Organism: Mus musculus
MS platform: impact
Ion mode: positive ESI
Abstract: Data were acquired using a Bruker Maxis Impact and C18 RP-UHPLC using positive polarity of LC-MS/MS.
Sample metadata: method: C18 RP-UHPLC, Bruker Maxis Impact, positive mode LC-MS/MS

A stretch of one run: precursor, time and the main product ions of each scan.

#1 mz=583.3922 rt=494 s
583.393	100
455.335	9
331.208	7
527.167	4

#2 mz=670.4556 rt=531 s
670.459	100
389.260	9
117.091	9
447.296	8
163.059	6
145.050	6
667.421	5

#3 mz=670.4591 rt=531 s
670.458	100
527.161	5
389.248	3
563.379	3
621.419	3
311.302	3
447.295	3
505.337	3

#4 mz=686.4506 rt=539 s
686.453	100
643.183	8
353.278	4
642.213	4
683.458	3

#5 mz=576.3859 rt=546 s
576.389	100
537.311	20
459.268	5
403.207	4
538.319	4

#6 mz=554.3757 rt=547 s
554.373	100
551.632	22
551.326	7
552.635	5
552.325	4
550.633	3
133.085	3
551.391	3
552.381	2
552.556	2
144.076	2
177.110	2

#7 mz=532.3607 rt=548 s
532.360	100
365.109	4
529.385	3
133.085	3
381.797	3

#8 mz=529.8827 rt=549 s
527.159	100
365.106	38
528.161	27

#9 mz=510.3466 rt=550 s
510.347	100
508.586	24
85.101	5
471.336	5

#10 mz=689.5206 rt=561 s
689.520	100
527.165	5

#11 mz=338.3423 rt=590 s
338.345	100
100.075	62
97.101	59
102.089	40
256.261	40
